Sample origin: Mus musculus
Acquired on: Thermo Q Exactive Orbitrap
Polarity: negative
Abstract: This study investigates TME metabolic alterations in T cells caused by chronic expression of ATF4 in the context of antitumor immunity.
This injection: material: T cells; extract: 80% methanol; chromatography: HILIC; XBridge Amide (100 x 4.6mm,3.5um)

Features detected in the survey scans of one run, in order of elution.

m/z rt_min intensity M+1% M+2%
156.0567 1.70 3.1e4 - -
185.0569 1.70 2.8e4 - -
165.0307 1.70 2.7e4 - -
116.0435 1.70 2.6e4 - -
209.0930 1.70 2.6e4 - -
146.0612 1.70 2.4e4 - -
91.0303 1.73 4.1e5 - -
136.0404 1.73 3.3e5 11 -
97.0406 1.73 3.3e5 - -
127.0514 1.73 2.8e5 - -
136.0515 1.73 2.7e5 - -
148.0517 1.73 2.6e5 - -
92.0255 1.73 2.6e5 - -
122.0360 1.73 2.6e5 - -
107.0363 1.73 2.6e5 - -
110.0359 1.73 2.2e5 - -
163.0626 1.73 2.0e5 - -
82.0301 1.73 2.0e5 - -
138.0672 1.73 1.9e5 - -
121.0520 1.73 1.6e5 - -
99.0199 1.73 1.6e5 - -
186.0780 1.73 1.3e5 - -
134.0724 1.73 1.2e5 - -
197.0930 1.73 1.1e5 - -
110.0247 1.73 1.1e5 - -
155.0826 1.73 1.0e5 - -
157.0618 1.73 1.0e5 - -
92.9748 1.73 9.7e4 - -
86.0251 1.73 9.4e4 - -
123.0200 1.73 9.2e4 - -
200.0931 1.73 9.2e4 - -
213.1245 1.73 8.8e4 - -
143.0349 1.73 8.6e4 - -
150.0309 1.73 8.6e4 - -
144.0568 1.73 8.5e4 - -
221.0666 1.73 8.4e4 - -
171.0775 1.73 7.9e4 - -
167.0461 1.73 7.9e4 - -
169.0618 1.73 7.7e4 - -
104.0253 1.73 7.5e4 - -
141.0669 1.73 7.2e4 - -
141.0305 1.73 7.2e4 - -
198.0785 1.73 6.7e4 - -
189.0780 1.73 6.5e4 - -
161.0833 1.73 6.4e4 - -
189.0669 1.73 6.3e4 - -
139.0150 1.73 5.8e4 - -
89.0190 1.73 5.7e4 - -
181.0619 1.73 5.7e4 - -
196.8427 1.73 5.1e4 - -
227.0826 1.73 5.1e4 - -
143.9704 1.73 4.6e4 - -
111.0087 1.73 4.3e4 - -
94.0298 1.73 4.1e4 - -
227.1038 1.73 4.0e4 - -
211.9213 1.73 3.8e4 - -
94.9720 1.73 3.8e4 - -
117.0688 1.73 3.4e4 - -
204.0886 1.73 3.3e4 - -
166.0509 1.73 3.2e4 - -
181.0718 1.73 3.2e4 - -
170.0823 1.73 3.0e4 - -
187.0513 1.73 3.0e4 - -
162.0197 1.73 2.7e4 - -
279.2328 1.73 2.7e4 - -
199.0978 1.73 2.5e4 - -
98.0246 1.76 2.7e5 - -
134.0360 1.76 2.3e5 - -
137.0356 1.76 2.2e5 - -
128.0718 1.76 2.0e5 - -
118.0410 1.76 1.6e5 - -
149.0470 1.76 1.6e5 - -
72.0092 1.76 1.4e5 - -
112.0404 1.76 1.2e5 - -
82.0413 1.76 1.1e5 - -
105.0457 1.76 9.4e4 - -
100.0402 1.76 8.4e4 - -
257.1142 1.76 6.6e4 - -
127.0401 1.76 6.1e4 - -
185.0821 1.76 6.1e4 - -
112.0516 1.76 6.1e4 - -
99.0087 1.76 5.7e4 - -
96.0568 1.76 5.0e4 - -
211.1088 1.76 4.2e4 - -
145.0871 1.76 4.1e4 - -
98.0360 1.76 3.8e4 - -
182.0571 1.76 3.7e4 - -
137.0468 1.76 3.7e4 - -
78.0351 1.76 3.7e4 - -
99.0451 1.76 3.6e4 - -
131.0600 1.76 3.5e4 - -
178.0509 1.76 3.3e4 - -
199.0728 1.76 3.2e4 - -
161.0357 1.76 3.2e4 - -
201.1244 1.76 3.2e4 - -
203.0571 1.76 3.1e4 - -
129.0306 1.76 3.0e4 - -
200.1404 1.76 2.9e4 - -
138.0561 1.76 2.9e4 - -
84.0206 1.76 2.9e4 - -
